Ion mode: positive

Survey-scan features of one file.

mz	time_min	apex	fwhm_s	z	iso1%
145.929	0.09	3.4e1	7	-	-
142.955	0.09	1.3e1	3	-	-
128.952	0.17	4.1e1	5	-	-
130.963	0.19	4.0e1	10	-	-
117.932	0.25	1.8e1	5	-	-
186.954	0.30	3.0e1	3	-	-
118.945	0.35	1.3e1	5	-	-
143.954	0.36	1.9e1	4	-	-
117.930	0.39	1.9e1	4	-	-
117.934	0.40	2.1e1	9	-	-
130.966	0.43	4.0e1	13	-	-
118.942	0.46	1.2e1	4	-	-
143.957	0.47	1.7e1	5	-	-
158.959	0.48	7.9e1	14	-	-
117.935	0.49	2.1e1	3	-	-
128.950	0.51	3.5e1	15	-	-
145.929	0.52	2.6e1	11	-	-
130.962	0.53	4.0e1	5	-	-
114.966	0.53	1.3e1	4	-	-
112.958	0.58	1.2e1	11	-	-
112.111	0.68	1.5e1	4	-	-
146.165	0.69	6.0e1	5	-	-
410.915	0.70	5.7e1	4	-	-
443.868	0.70	4.4e1	3	-	-
528.868	0.70	4.3e1	3	-	-
201.970	0.71	7.9e1	4	-	-
702.779	0.71	7.9e1	4	-	-
300.893	0.71	5.8e1	3	-	-
445.827	0.71	5.3e1	3	-	-
703.768	0.71	5.2e1	3	-	-
555.845	0.71	5.1e1	4	-	-
296.936	0.71	4.4e1	4	-	-
129.023	0.71	3.7e1	4	-	-
483.840	0.71	3.4e1	3	-	-
446.825	0.71	3.4e1	3	-	-
115.989	0.71	3.0e1	4	-	-
787.782	0.71	2.7e1	3	-	-
900.773	0.71	2.5e1	3	-	-
728.832	0.71	1.5e1	3	-	-
685.804	0.71	1.3e1	3	-	-
215.912	0.72	6.9e1	4	-	-
644.835	0.72	4.9e1	4	-	-
475.773	0.72	4.9e1	3	-	-
263.931	0.72	4.3e1	5	-	-
412.914	0.72	4.3e1	3	-	-
100.023	0.72	3.8e1	5	-	-
132.997	0.72	2.8e1	5	-	-
559.823	0.72	2.3e1	3	-	-
153.033	0.72	2.1e1	3	-	-
701.779	0.73	7.1e1	2	-	-
330.847	0.73	5.1e1	4	-	-
256.935	0.73	5.1e1	4	-	-
145.937	0.73	2.8e1	5	-	-
785.778	0.73	2.8e1	3	-	-
123.039	0.73	2.5e1	4	-	-
328.901	0.73	2.2e1	2	-	-
130.018	0.73	2.2e1	4	-	-
117.944	0.74	3.7e1	5	-	-
149.952	0.74	2.8e1	5	-	-
462.761	0.78	7.1e1	3	-	-
582.682	0.84	5.4e1	3	-	-
486.698	0.84	3.8e1	3	-	-
131.050	0.85	7.6e1	4	-	-
120.063	0.85	7.1e1	3	-	-
544.708	0.85	3.4e1	3	-	-
291.127	0.85	5.1e1	2	-	-
176.889	0.85	3.9e1	4	-	-
350.777	0.85	2.3e1	3	-	-
298.989	0.86	3.7e1	4	-	-
118.085	0.87	3.5e1	3	-	-
277.028	0.88	3.2e1	2	-	-
127.039	0.88	2.6e1	4	-	-
456.112	0.89	7.3e1	2	-	-
203.051	0.89	4.6e1	4	-	-
116.037	0.89	1.9e1	2	-	-
111.042	0.91	5.1e1	3	-	-
305.133	0.93	2.7e1	7	-	-
112.049	0.93	2.4e1	2	-	-
133.057	0.93	2.1e1	8	-	-
109.026	0.94	7.1e1	3	-	-
1227.334	0.94	3.6e1	4	-	-
115.038	0.94	2.8e1	3	-	-
149.064	0.94	2.3e1	2	-	-
885.236	0.95	7.2e1	3	-	-
1751.026	0.95	5.6e1	4	-	-
514.117	0.95	3.3e1	4	-	-
1578.473	0.96	7.3e1	3	2	104
174.075	0.96	6.9e1	2	-	-
696.200	0.96	5.5e1	3	2	83
712.178	0.96	5.4e1	4	-	-
708.211	0.96	3.8e1	5	-	-
883.744	0.96	3.3e1	3	-	-
643.156	0.96	6.8e1	3	-	-
462.176	0.96	6.3e1	5	-	-
576.092	0.96	6.0e1	3	-	-
381.542	0.96	3.2e1	4	-	-
354.094	0.96	2.4e1	6	-	-
1141.223	0.97	5.4e1	3	1	43
1140.234	0.97	3.3e1	4	-	-
740.139	0.97	2.7e1	3	1	58
448.161	0.98	3.9e1	4	-	-
1582.291	0.98	2.6e1	3	-	-
1551.299	0.98	1.9e1	4	-	-
264.030	0.98	1.7e1	5	-	-
455.006	0.99	5.8e1	5	-	-
1239.177	0.99	5.5e1	4	1	57
874.059	0.99	2.9e1	4	-	-
861.103	1.00	4.8e1	3	-	-
138.055	1.00	3.9e1	4	-	-
383.892	1.00	2.5e1	5	-	-
577.091	1.00	2.3e1	7	-	-
806.167	1.00	2.0e1	3	-	-
841.242	1.00	1.6e1	4	-	-
860.111	1.01	5.0e1	6	-	-
501.026	1.01	2.9e1	6	-	-
247.040	1.01	2.6e1	3	-	-
775.121	1.01	4.3e1	6	-	-
739.149	1.03	7.9e1	7	-	-
837.116	1.03	5.5e1	4	-	-
776.103	1.03	5.1e1	4	-	-
576.083	1.03	4.3e1	5	-	-
414.039	1.03	2.5e1	5	-	-
613.143	1.03	2.5e1	5	-	-
463.065	1.03	2.0e1	3	-	-
432.174	1.04	2.8e1	6	-	-
838.131	1.04	2.1e1	5	-	-
738.134	1.05	7.3e1	7	-	-
495.011	1.05	4.2e1	8	-	-
912.041	1.05	1.4e1	4	-	-
396.030	1.06	7.2e1	12	-	-
289.081	1.07	1.5e1	4	-	-
305.998	1.07	1.9e1	4	-	-
433.012	1.08	2.2e1	9	-	-
210.935	1.08	1.3e1	3	-	-
493.998	1.09	2.6e1	4	-	-
362.990	1.09	1.4e1	4	-	-
265.006	1.09	1.4e1	6	-	-
397.032	1.10	2.6e1	5	-	-
623.054	1.10	2.1e1	3	-	-
738.142	1.11	3.9e1	5	-	-
558.079	1.11	1.9e1	3	-	-
501.033	1.12	1.5e1	5	-	-
116.036	1.12	1.3e1	2	-	-
543.123	1.13	4.4e1	7	-	-
486.038	1.13	1.9e1	6	-	-
530.053	1.13	1.5e1	2	-	-
623.044	1.14	1.8e1	5	-	-
247.041	1.14	1.5e1	5	-	-
169.010	1.15	5.1e1	8	-	-
489.194	1.16	2.2e1	3	-	-
113.025	1.16	1.6e1	8	-	-
613.154	1.18	1.7e1	4	-	-
128.950	1.19	1.6e1	8	-	-
247.029	1.19	1.6e1	4	-	-
276.117	1.20	5.5e1	4	-	-
307.073	1.20	3.1e1	4	-	-
476.162	1.21	2.6e1	4	-	-
384.077	1.21	2.0e1	4	-	-
113.964	1.22	1.7e1	8	-	-
396.035	1.24	5.4e1	6	-	-
275.989	1.24	5.2e1	10	-	-
277.099	1.26	6.0e1	4	-	-
490.172	1.26	2.7e1	5	-	-
141.958	1.26	2.4e1	14	-	-
282.116	1.27	1.7e1	3	-	-
158.962	1.28	2.0e1	4	-	-
739.126	1.28	1.6e1	4	-	-
396.026	1.29	4.8e1	4	-	-
246.988	1.29	1.7e1	3	-	-
706.175	1.31	1.3e1	4	-	-
136.058	1.32	6.9e1	2	-	-
217.128	1.32	6.1e1	3	-	-
407.992	1.32	1.5e1	4	-	-
397.023	1.33	1.6e1	4	-	-
169.009	1.34	2.6e1	5	-	-
124.040	1.34	3.7e1	4	-	-
130.969	1.34	1.9e1	4	-	-
128.952	1.35	1.2e1	5	-	-
275.994	1.36	2.9e1	4	-	-
396.022	1.38	2.5e1	5	-	-
365.103	1.39	3.4e1	4	-	-
191.020	1.39	2.4e1	5	-	-
138.057	1.39	1.7e1	5	-	-
145.011	1.40	2.1e1	5	-	-
348.072	1.40	6.9e1	6	-	-
246.984	1.40	3.3e1	4	-	-
613.144	1.40	1.9e1	4	-	-
492.171	1.40	1.9e1	5	-	-
465.976	1.40	1.2e1	5	-	-
401.950	1.41	3.7e1	6	-	-
123.051	1.41	2.5e1	4	-	-
134.036	1.41	2.0e1	6	-	-
157.009	1.41	2.0e1	6	-	-
175.022	1.42	4.6e1	5	-	-
104.053	1.42	4.2e1	5	-	-
435.960	1.42	3.4e1	7	-	-
256.120	1.42	1.9e1	8	-	-
308.087	1.42	1.8e1	5	-	-
406.981	1.42	1.2e1	4	-	-
131.037	1.43	2.7e1	3	-	-
303.967	1.43	1.4e1	3	-	-
413.950	1.44	1.4e1	4	-	-
147.076	1.45	1.5e1	6	-	-
273.949	1.46	1.3e1	2	-	-
158.962	1.48	2.1e1	3	-	-
170.017	1.48	1.8e1	6	-	-
307.080	1.49	4.5e1	7	-	-
113.022	1.50	5.9e1	8	-	-
461.978	1.50	4.4e1	4	-	-
143.031	1.51	4.9e1	7	-	-
437.979	1.51	4.9e1	4	-	-
405.982	1.51	2.5e1	7	-	-
230.989	1.51	1.9e1	5	-	-
449.969	1.51	5.6e1	7	-	-
462.973	1.51	4.8e1	5	-	-
222.057	1.51	4.7e1	5	-	-
141.017	1.51	4.6e1	6	-	-
227.013	1.51	4.6e1	7	-	-
125.021	1.51	4.5e1	7	-	-
378.998	1.51	1.5e1	4	-	-
187.020	1.51	1.5e1	6	-	-
307.577	1.52	1.8e1	6	-	-
450.976	1.53	3.1e1	4	-	-
589.060	1.53	3.0e1	9	-	-
123.004	1.53	1.6e1	5	-	-
145.044	1.53	1.4e1	5	-	-
428.031	1.53	1.2e1	3	-	-
437.969	1.54	5.1e1	7	-	-
157.009	1.54	2.2e1	3	-	-
134.041	1.54	1.7e1	4	-	-
129.017	1.55	7.9e1	7	-	-
139.000	1.55	7.1e1	8	-	-
393.980	1.55	6.9e1	6	-	-
111.009	1.55	2.5e1	5	-	-
144.060	1.55	1.5e1	5	-	-
365.981	1.56	1.9e1	3	-	-
189.123	1.56	1.3e1	5	-	-
613.144	1.57	1.8e1	5	-	-
201.951	1.57	1.7e1	5	-	-
128.951	1.59	2.0e1	3	-	-
263.956	1.59	1.5e1	6	-	-
104.106	1.61	2.2e1	7	-	-
113.963	1.61	2.1e1	16	-	-
114.966	1.61	1.4e1	5	-	-
130.967	1.63	2.2e1	15	-	-
228.963	1.65	5.3e1	5	-	-
141.959	1.65	4.2e1	11	-	-
256.965	1.65	1.6e1	5	-	-
129.013	1.65	1.3e1	4	-	-
128.954	1.66	2.6e1	5	-	-
131.052	1.66	1.2e1	10	-	-
396.027	1.67	1.8e1	5	-	-
211.963	1.67	1.9e1	5	-	-
337.083	1.68	6.2e1	9	-	-
186.958	1.68	1.2e1	8	-	-
124.049	1.70	1.7e1	4	-	-
673.175	1.72	2.3e1	7	-	-
187.109	1.72	1.3e1	5	-	-
256.127	1.73	4.5e1	6	-	-
127.036	1.73	2.5e1	8	-	-
524.183	1.75	2.4e1	6	-	-
141.957	1.76	4.6e1	14	1	16
170.080	1.77	1.7e1	4	-	-
121.062	1.78	5.9e1	4	-	-
182.080	1.78	5.2e1	5	-	-
158.958	1.78	4.0e1	6	-	-
166.057	1.78	6.8e1	11	-	-
697.070	1.79	4.6e1	5	-	-
278.566	1.79	3.8e1	5	-	-
409.088	1.79	1.6e1	2	-	-
516.127	1.79	1.3e1	3	-	-
106.049	1.79	1.2e1	3	-	-
696.067	1.80	6.0e1	3	-	-
385.085	1.80	4.7e1	3	-	-
290.570	1.80	2.0e1	2	-	-
190.067	1.81	3.9e1	2	-	-
343.097	1.81	1.5e1	4	-	-
113.962	1.82	2.3e1	2	-	-
169.013	1.82	1.4e1	4	-	-
113.032	1.83	5.5e1	4	-	-
229.152	1.84	6.5e1	12	-	-
113.034	1.84	5.6e1	4	-	-
241.150	1.85	4.3e1	4	-	-
538.120	1.87	7.6e1	5	-	-
298.564	1.87	7.0e1	4	-	-
119.046	1.87	4.4e1	2	-	-
290.976	1.87	3.8e1	4	-	-
299.060	1.87	1.7e1	3	-	-
147.042	1.88	6.6e1	4	-	-
241.153	1.88	5.3e1	6	-	-
360.987	1.88	2.0e1	4	-	-
189.953	1.89	4.2e1	4	-	-
152.055	1.89	3.7e1	3	-	-
275.559	1.89	3.5e1	5	-	-
381.085	1.89	3.3e1	3	-	-
217.953	1.89	2.9e1	3	-	-
213.119	1.89	1.3e1	5	-	-
358.991	1.90	1.8e1	4	-	-
316.085	1.90	1.6e1	3	-	-
159.026	1.91	2.0e1	6	-	-
322.084	1.92	3.2e1	4	-	-
142.050	1.92	3.2e1	3	-	-
233.143	1.92	2.8e1	3	-	-
145.010	1.93	2.5e1	4	-	-
169.011	1.94	3.2e1	6	-	-
643.162	1.96	1.3e1	5	-	-
270.101	1.98	6.3e1	4	-	-
158.958	1.99	4.2e1	7	-	-
241.153	2.00	4.9e1	4	-	-
484.099	2.00	1.2e1	6	-	-
169.015	2.00	2.1e1	4	-	-
365.090	2.00	1.2e1	5	-	-
158.961	2.01	5.0e1	11	-	-
381.084	2.01	1.3e1	5	-	-
258.141	2.02	3.3e1	3	-	-
780.312	2.02	2.3e1	4	-	-
130.052	2.02	1.7e1	4	-	-
116.068	2.03	4.0e1	6	-	-
233.142	2.03	2.7e1	3	-	-
133.104	2.04	5.9e1	2	-	-
241.151	2.08	3.1e1	6	-	-
130.967	2.11	2.9e1	11	-	-
221.086	2.11	1.3e1	2	-	-
253.123	2.14	1.8e1	5	-	-
322.074	2.14	1.3e1	3	-	-
230.156	2.16	1.6e1	5	-	-
141.958	2.18	4.2e1	4	-	-
203.081	2.19	2.7e1	3	-	-
568.128	2.21	2.1e1	4	-	-
150.052	2.22	6.5e1	4	-	-
275.105	2.25	4.9e1	3	-	-
179.067	2.25	1.3e1	2	-	-
306.033	2.26	5.0e1	3	-	-
160.072	2.27	4.0e1	2	-	-
151.092	2.27	2.5e1	6	-	-
114.971	2.27	1.4e1	9	-	-
203.141	2.27	5.3e1	5	-	-
323.052	2.28	1.7e1	4	-	-
141.955	2.30	4.6e1	4	-	-
538.122	2.31	5.8e1	2	-	-
109.030	2.31	1.4e1	3	-	-
189.119	2.32	3.7e1	4	-	-
128.951	2.32	3.4e1	29	-	-
130.965	2.33	3.5e1	12	-	-
186.957	2.33	2.3e1	9	-	-
203.052	2.36	2.8e1	8	-	-
111.021	2.36	1.7e1	8	-	-
203.057	2.38	2.3e1	4	-	-
217.151	2.39	4.5e1	4	-	-
158.006	2.39	1.3e1	5	-	-
130.964	2.41	4.4e1	6	-	-
128.949	2.41	4.4e1	8	-	-
179.046	2.42	2.5e1	7	-	-
121.082	2.43	1.9e1	4	-	-
169.046	2.44	4.9e1	3	-	-
141.956	2.45	3.5e1	6	-	-
276.067	2.45	1.4e1	3	-	-
113.961	2.48	4.3e1	8	-	-
130.966	2.48	3.1e1	4	-	-
186.952	2.48	2.0e1	4	-	-
434.155	2.49	3.0e1	3	-	-
112.999	2.50	1.4e1	4	-	-
279.099	2.51	4.7e1	3	-	-
171.023	2.51	4.1e1	3	-	-
219.964	2.52	6.6e1	4	-	-
233.982	2.52	6.5e1	2	-	-
189.952	2.52	4.5e1	3	-	-
247.960	2.53	5.2e1	4	-	-
131.050	2.55	3.6e1	3	-	-
130.964	2.60	4.1e1	5	-	-
368.097	2.62	7.1e1	3	-	-
128.951	2.62	4.5e1	14	-	-
141.958	2.62	4.0e1	44	-	-
111.018	2.63	2.1e1	6	-	-
114.970	2.64	1.2e1	4	-	-
137.020	2.65	2.5e1	3	-	-
157.130	2.66	1.7e1	4	-	-
307.072	2.66	1.3e1	7	-	-
217.105	2.66	6.1e1	3	-	-
195.119	2.66	5.9e1	4	-	-
203.136	2.66	4.6e1	4	-	-
165.055	2.67	2.7e1	2	-	-
123.041	2.67	1.8e1	4	-	-
113.966	2.68	5.0e1	3	-	-
186.956	2.68	2.5e1	12	-	-
422.159	2.71	6.8e1	3	-	-
130.966	2.71	3.5e1	5	-	-
441.146	2.71	3.6e1	4	-	-
279.128	2.75	3.6e1	3	-	-
177.054	2.76	1.4e1	2	-	-
219.046	2.78	3.1e1	2	-	-
186.953	2.82	2.2e1	6	-	-
219.046	2.85	3.2e1	3	-	-
231.170	2.90	4.1e1	3	-	-
229.156	2.92	2.0e1	5	-	-
158.000	2.92	1.4e1	4	-	-
113.963	2.93	4.7e1	23	-	-
186.954	2.93	2.6e1	6	-	-
243.130	2.94	3.7e1	3	-	-
135.095	2.94	3.7e1	3	-	-
